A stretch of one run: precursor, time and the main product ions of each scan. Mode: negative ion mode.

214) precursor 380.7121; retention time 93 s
    126.9050,100
    380.7127,9

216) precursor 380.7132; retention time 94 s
    110.4593,1
    126.9050,100
    253.8074,1
    380.7156,15

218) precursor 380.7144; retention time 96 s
    126.9052,100
    380.7143,16

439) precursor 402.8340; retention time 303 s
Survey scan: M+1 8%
    126.9050,100
    402.8317,98

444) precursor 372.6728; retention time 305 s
    160.8437,100

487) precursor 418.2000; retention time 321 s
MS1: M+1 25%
    190.0999,73
    201.1143,100
    252.0858,69
    378.8755,59
    418.2026,84

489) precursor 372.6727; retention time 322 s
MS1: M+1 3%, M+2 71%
    158.8454,29
    160.8430,100
    162.8411,49
    240.7551,15

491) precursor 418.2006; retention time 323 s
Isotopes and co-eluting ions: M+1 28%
    118.0396,33
    126.9048,36
    190.1002,100
    252.0907,26
    310.1318,27
    418.1962,94

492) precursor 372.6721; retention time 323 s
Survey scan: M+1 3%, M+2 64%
    160.8429,100
    162.8411,33

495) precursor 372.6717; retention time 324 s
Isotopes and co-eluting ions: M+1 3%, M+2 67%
    158.8442,72
    160.8429,100
    162.8407,57

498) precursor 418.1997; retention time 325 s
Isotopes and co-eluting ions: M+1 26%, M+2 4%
    118.0402,38
    126.9062,100
    163.0881,61
    190.0966,39
    201.1175,40
    310.1304,76
    418.1951,87

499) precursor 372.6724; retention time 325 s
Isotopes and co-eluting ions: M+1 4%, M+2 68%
    126.9062,21
    158.8442,20
    160.8423,100
    162.8415,54

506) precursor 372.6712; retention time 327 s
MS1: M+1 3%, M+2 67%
    126.9051,14
    158.8421,24
    160.8436,100
    162.8417,50

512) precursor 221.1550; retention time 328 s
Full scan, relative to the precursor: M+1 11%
    221.1556,100

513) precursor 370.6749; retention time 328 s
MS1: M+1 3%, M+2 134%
    158.8452,93
    160.8427,100

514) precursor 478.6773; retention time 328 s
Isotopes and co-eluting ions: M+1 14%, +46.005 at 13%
    126.9037,35
    138.0534,34
    190.0976,52
    396.7375,35
    418.1793,38
    418.2013,100
    419.2037,40

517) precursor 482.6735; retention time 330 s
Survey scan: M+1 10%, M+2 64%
    126.9056,100

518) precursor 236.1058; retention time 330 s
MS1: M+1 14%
    177.0907,100

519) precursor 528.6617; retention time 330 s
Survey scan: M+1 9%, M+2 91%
    126.9049,100
    210.9079,4
    248.7555,19
    250.7553,10
    252.7527,9

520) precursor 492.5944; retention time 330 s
    126.9050,100

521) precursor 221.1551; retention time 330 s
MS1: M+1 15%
    138.9106,58
    221.1549,100

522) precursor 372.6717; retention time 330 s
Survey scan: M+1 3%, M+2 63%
    126.9049,13
    152.0004,12
    158.8443,12
    160.8431,100
    162.8398,39

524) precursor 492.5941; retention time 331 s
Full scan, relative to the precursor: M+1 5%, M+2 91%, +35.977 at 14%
    179.0709,100

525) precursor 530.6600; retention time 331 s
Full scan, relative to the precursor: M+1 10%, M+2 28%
    126.9051,100
    250.7527,32
    252.7524,23
    370.7380,10
    372.7321,6
    387.8157,4

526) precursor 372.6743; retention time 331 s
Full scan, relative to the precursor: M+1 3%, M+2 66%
    158.8471,11
    160.8425,100
    162.8427,20

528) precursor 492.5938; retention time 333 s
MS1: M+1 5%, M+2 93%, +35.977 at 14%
    126.9045,100

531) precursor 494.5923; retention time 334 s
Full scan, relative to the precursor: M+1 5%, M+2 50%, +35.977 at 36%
    126.9054,100

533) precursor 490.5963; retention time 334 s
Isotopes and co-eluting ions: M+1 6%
    126.9057,100
    240.8284,55
    332.7581,48

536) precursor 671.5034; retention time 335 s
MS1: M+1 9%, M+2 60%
    126.9050,100

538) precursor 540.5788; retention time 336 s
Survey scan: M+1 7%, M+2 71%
    126.9053,100

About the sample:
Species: Asparagopsis taxiformis
Acquired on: Bruker timsTOF
Sampling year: 2022
Material: gametophyte thalli
Time: Fall
This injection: sample source: sample; month: 10
Title: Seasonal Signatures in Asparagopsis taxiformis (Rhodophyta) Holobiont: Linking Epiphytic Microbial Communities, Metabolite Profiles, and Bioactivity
